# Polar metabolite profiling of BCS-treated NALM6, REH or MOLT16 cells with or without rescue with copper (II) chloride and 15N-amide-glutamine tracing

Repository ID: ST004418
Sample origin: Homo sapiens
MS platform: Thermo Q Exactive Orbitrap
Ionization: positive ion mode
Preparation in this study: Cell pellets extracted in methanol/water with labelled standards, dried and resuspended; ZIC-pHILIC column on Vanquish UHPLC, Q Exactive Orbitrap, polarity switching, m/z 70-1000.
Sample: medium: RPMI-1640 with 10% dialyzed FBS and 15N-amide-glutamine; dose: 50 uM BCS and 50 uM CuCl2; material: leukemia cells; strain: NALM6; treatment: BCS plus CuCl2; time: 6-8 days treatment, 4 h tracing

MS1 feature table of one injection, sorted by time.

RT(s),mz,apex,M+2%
519,391.052,3.4e5,-
519,393.049,3.2e5,-
519,497.059,3.1e5,-
519,501.053,3.1e5,-
519,287.043,2.8e5,-
519,721.051,2.7e5,-
519,375.197,2.4e5,-
519,175.072,2.4e5,-
519,332.094,2.2e5,-
519,283.049,2.1e5,-
519,410.072,2.0e5,-
519,395.045,2.0e5,-
519,181.038,1.9e5,-
519,442.058,1.9e5,-
519,315.067,1.9e5,-
519,375.090,1.8e5,-
519,84.044,1.8e5,-
519,503.051,1.7e5,-
519,189.051,1.6e5,-
519,79.007,1.5e5,-
519,206.102,1.4e5,-
519,552.062,1.4e5,-
519,266.086,1.4e5,-
519,344.039,1.3e5,-
519,396.112,1.3e5,-
519,248.016,1.2e5,-
519,79.451,1.2e5,-
519,495.062,1.2e5,-
519,607.057,1.1e5,-
519,100.039,9.9e4,-
519,658.063,9.7e4,-
519,280.102,9.4e4,-
519,251.002,9.3e4,-
519,143.034,9.2e4,-
519,281.139,7.5e4,-
519,429.062,7.1e4,-
519,433.094,6.8e4,-
519,288.195,6.0e4,-
519,121.028,5.9e4,-
521,107.065,6.1e5,-
521,411.120,5.0e5,-
521,78.067,4.8e5,-
521,310.112,2.6e5,-
521,236.998,2.2e5,-
521,268.102,1.9e5,-
521,124.073,1.7e5,-
521,170.045,1.6e5,-
521,450.046,1.6e5,-
521,215.066,1.5e5,-
521,200.184,1.4e5,-
521,332.145,1.2e5,-
521,382.133,9.3e4,-
521,146.165,6.9e4,-
521,182.010,6.3e4,-
522,114.055,6.1e5,-
522,233.076,5.5e5,-
522,133.063,2.8e5,-
522,388.113,1.4e5,-
522,71.072,1.1e5,-
522,176.092,6.5e4,-
524,424.144,5.6e4,-
525,132.058,1.5e5,-
527,290.239,1.7e5,-
527,141.999,1.2e5,-
527,494.101,8.8e4,-
527,123.989,6.3e4,-
527,83.085,5.6e4,-
528,384.064,1.1e5,-
528,197.045,9.3e4,-
528,256.103,9.2e4,-
528,172.170,7.7e4,-
529,432.142,5.6e5,-
529,114.066,4.7e5,-
529,189.196,3.6e5,-
529,98.984,3.6e5,-
529,721.502,3.1e5,-
529,251.123,2.8e5,-
529,71.073,2.7e5,-
529,361.086,2.7e5,-
529,314.107,2.6e5,-
529,135.096,2.5e5,-
529,499.216,2.5e5,-
529,454.124,2.2e5,-
529,612.167,2.1e5,-
529,166.062,2.0e5,-
529,676.058,1.9e5,-
529,358.113,1.9e5,-
529,221.018,1.8e5,-
529,337.092,1.7e5,-
529,159.077,1.6e5,-
529,371.040,1.5e5,-
529,270.102,1.5e5,-
529,87.079,1.5e5,-
529,294.108,1.4e5,-
529,356.070,1.3e5,-
529,72.055,1.3e5,-
529,270.147,1.2e5,-
529,199.060,1.1e5,-
529,175.090,1.1e5,-
529,240.099,1.1e5,-
529,377.049,1.0e5,-
529,352.319,9.4e4,-
529,86.095,8.9e4,-
529,115.123,8.2e4,-
529,228.050,8.0e4,-
529,384.092,7.7e4,-
529,385.050,7.3e4,-
529,565.997,6.9e4,-
529,139.087,6.8e4,-
529,149.060,6.6e4,-
529,136.086,6.6e4,-
529,205.191,6.6e4,-
529,163.039,6.2e4,-
531,666.130,4.3e5,-
531,515.213,4.2e5,-
531,211.019,3.9e5,-
531,86.096,3.2e5,-
531,293.010,3.0e5,-
531,296.096,2.9e5,-
531,322.123,2.1e5,-
531,393.101,1.8e5,-
531,408.112,1.8e5,-
531,688.107,9.8e4,-
531,537.194,8.4e4,-
531,209.153,5.9e4,-
532,296.064,4.4e5,-
532,129.066,2.9e5,-
532,405.207,2.1e5,-
532,288.054,2.0e5,-
532,363.069,1.8e5,-
532,283.108,1.3e5,-
532,386.128,1.2e5,-
532,258.000,9.5e4,-
532,446.125,8.3e4,-
532,257.065,6.6e4,-
532,226.992,6.2e4,-
532,127.087,6.1e4,-
532,467.043,6.0e4,-
534,113.035,1.5e5,-
534,181.050,8.0e4,-
535,91.052,1.1e5,-
535,297.056,9.8e4,-
535,123.100,9.2e4,-
535,131.082,8.9e4,-
535,165.051,7.0e4,-
535,284.075,6.3e4,-
537,310.125,1.7e5,-
537,213.048,1.4e5,-
537,188.056,8.6e4,-
537,297.091,8.6e4,-
537,132.088,5.5e4,-
538,293.086,5.7e5,-
538,345.075,1.2e5,-
538,139.018,8.7e4,-
538,427.159,6.8e4,-
538,207.061,6.7e4,-
538,338.084,6.5e4,-
538,297.133,5.1e4,-
540,323.093,4.5e5,-
540,172.956,9.1e4,-
540,370.050,8.7e4,-
540,119.045,7.7e4,-
540,288.070,5.9e4,-
540,194.085,5.8e4,-
541,339.106,4.7e5,-
541,419.080,3.2e5,-
541,214.032,2.9e5,-
541,192.040,2.3e5,-
541,459.074,1.7e5,-
541,358.071,1.4e5,-
541,680.473,7.8e4,-
541,502.137,6.8e4,-
541,288.195,6.0e4,-
541,146.165,5.4e4,-
541,145.061,5.1e4,-
543,248.034,5.3e5,-
543,228.111,5.1e5,-
543,158.154,4.8e5,-
543,209.077,4.4e5,-
543,686.092,3.6e5,-
543,123.040,2.7e5,-
543,72.081,2.7e5,-
543,164.067,2.2e5,-
543,128.143,1.6e5,-
543,461.358,1.6e5,-
543,721.503,1.4e5,-
543,457.303,1.3e5,-
543,113.107,1.3e5,-
543,372.044,1.0e5,-
543,518.256,9.3e4,-
543,158.165,9.2e4,-
543,236.998,8.7e4,-
543,178.123,7.9e4,-
543,164.144,7.7e4,-
543,396.112,7.5e4,-
543,166.098,7.4e4,-
543,312.114,7.2e4,-
543,202.180,7.2e4,-
543,401.067,7.1e4,-
543,272.075,6.4e4,-
543,281.138,6.3e4,-
543,302.243,5.8e4,-
543,290.268,5.4e4,-
543,582.988,5.3e4,-
544,103.087,1.3e5,-
544,237.107,9.9e4,-
544,428.036,9.9e4,-
544,332.077,7.5e4,-
544,136.087,7.2e4,-
544,229.198,6.9e4,-
544,196.017,6.6e4,-
544,314.033,6.2e4,-
544,300.200,5.3e4,-
546,317.122,2.0e5,-
547,136.062,5.1e5,-
547,73.790,3.4e5,-
547,332.560,2.6e5,-
547,169.986,2.5e5,-
547,295.138,1.9e5,-
547,298.038,1.4e5,-
547,914.142,1.4e5,-
547,811.107,1.4e5,-
547,152.045,1.3e5,-
547,221.003,1.2e5,-
547,226.051,8.2e4,-
549,148.065,5.3e5,-
549,789.125,2.5e5,-
549,85.041,1.9e5,-
549,108.011,1.7e5,-
549,143.049,1.5e5,-
549,542.069,1.4e5,-
549,263.001,9.4e4,-
550,148.083,3.7e5,-
550,148.087,2.3e5,-
550,75.031,1.9e5,-
550,137.071,1.3e5,-
552,80.049,1.5e5,-
552,324.022,8.2e4,-
552,75.100,7.4e4,-
553,167.048,5.1e5,-
553,508.123,4.4e5,-
553,437.091,3.5e5,-
553,398.031,2.8e5,-
553,611.082,2.6e5,-
553,127.021,2.4e5,-
553,232.081,2.2e5,-
553,523.048,2.0e5,-
553,848.125,1.9e5,-
553,273.018,1.7e5,-
553,253.032,1.3e5,-
553,73.789,1.3e5,-
553,344.096,1.3e5,-
553,415.007,1.2e5,-
553,230.186,1.2e5,-
553,449.050,1.2e5,-
553,113.036,1.2e5,-
553,403.230,1.1e5,-
553,112.023,9.5e4,-
553,127.020,9.4e4,-
553,103.052,8.4e4,-
555,375.039,5.7e5,-
555,85.052,3.9e5,-
555,249.107,3.5e5,-
555,201.051,3.0e5,-
555,268.102,2.8e5,-
555,158.096,2.8e5,-
555,112.039,2.5e5,-
555,633.065,2.1e5,-
555,114.066,1.8e5,-
555,508.053,1.7e5,-
555,485.075,1.6e5,-
555,220.081,1.4e5,-
555,235.634,1.0e5,-
555,183.040,1.0e5,-
555,290.086,9.7e4,-
555,447.345,8.4e4,-
556,144.982,3.9e5,-
556,148.085,3.0e5,-
556,219.061,2.8e5,-
556,146.981,2.0e5,-
556,310.038,1.8e5,-
556,274.091,1.5e5,-
556,74.023,1.2e5,-
556,126.027,1.1e5,-
556,231.097,9.1e4,-
557,85.028,3.0e5,-
557,148.025,2.5e5,-
557,222.061,1.5e5,-
557,193.054,1.4e5,-
559,130.062,4.0e5,-
559,376.066,1.7e5,-
559,292.101,1.4e5,-
559,456.059,1.4e5,-
559,89.071,1.4e5,-
559,370.096,1.0e5,-
559,142.123,8.8e4,-
559,115.039,8.5e4,-
559,314.014,6.3e4,-
560,394.076,5.8e5,-
560,103.087,2.6e5,-
560,111.008,1.7e5,-
560,301.113,1.6e5,-
560,375.051,1.4e5,-
560,144.029,1.2e5,-
560,552.076,1.1e5,-
560,75.055,6.1e4,-
562,360.148,3.4e5,-
562,133.057,3.4e5,-
562,284.028,2.9e5,-
562,435.018,1.8e5,-
562,373.035,1.4e5,-
562,393.289,1.3e5,-
562,472.128,1.1e5,-
562,395.025,9.9e4,-
562,364.054,9.8e4,-
562,243.049,9.1e4,-
562,523.122,8.1e4,-
562,157.134,7.4e4,-
562,475.113,7.1e4,-
562,317.077,6.9e4,-
562,272.042,6.6e4,-
563,313.010,6.0e5,-
563,365.103,5.9e5,-
563,136.061,2.9e5,-
563,136.039,2.8e5,-
563,391.017,2.2e5,-
563,163.112,1.4e5,-
563,377.027,1.2e5,-
563,115.050,8.4e4,-
563,135.102,6.0e4,-
563,126.018,5.7e4,-
565,237.006,5.9e5,-
565,276.997,5.7e5,-
565,743.087,5.4e5,-
565,74.024,5.3e5,-
565,255.016,4.9e5,-
565,88.039,4.5e5,-
565,551.074,3.8e5,-
565,492.114,3.3e5,-
565,156.029,3.3e5,-
565,666.131,3.0e5,-
565,113.023,2.6e5,-
565,276.070,2.4e5,-
565,233.076,2.4e5,-
565,214.032,2.4e5,-
565,567.049,2.1e5,-
565,372.042,1.7e5,-
565,322.075,1.6e5,-
565,342.101,1.5e5,-
565,318.080,1.5e5,-
565,376.039,1.1e5,-
565,415.062,1.1e5,-
565,375.089,1.0e5,-
565,554.113,1.0e5,-
565,215.066,1.0e5,-
565,323.143,9.9e4,-
565,319.062,9.8e4,-
565,338.084,9.8e4,-
565,237.163,9.5e4,-
565,566.059,8.6e4,-
565,307.064,8.1e4,-
565,216.050,8.0e4,-
565,70.029,7.8e4,-
565,256.262,7.3e4,-
565,167.034,7.0e4,-
565,276.154,6.7e4,-
565,182.045,5.6e4,-
566,399.011,6.0e5,-
566,146.045,4.1e5,-
566,393.101,4.0e5,-
566,742.090,2.7e5,-
566,157.061,2.5e5,-
566,204.044,2.4e5,-
566,159.029,2.4e5,-
566,329.046,2.0e5,-
566,164.055,1.3e5,-
566,255.058,1.3e5,-
566,97.028,9.7e4,-
566,100.076,9.1e4,-
566,189.051,8.2e4,-
568,537.042,2.7e5,-
568,416.059,2.4e5,-
568,190.071,2.2e5,-
568,320.059,2.2e5,-
568,271.984,2.1e5,-
568,218.066,1.8e5,-
568,230.026,1.7e5,-
568,245.076,1.7e5,-
568,693.130,1.7e5,-
568,120.044,1.6e5,-
568,134.045,1.3e5,-
568,221.077,1.2e5,-
568,127.039,1.1e5,-
568,316.064,1.0e5,-
568,130.022,1.0e5,-
568,264.070,9.7e4,-
569,206.066,5.7e5,-
569,160.060,5.4e5,-
569,399.249,3.8e5,-
569,294.081,3.7e5,-
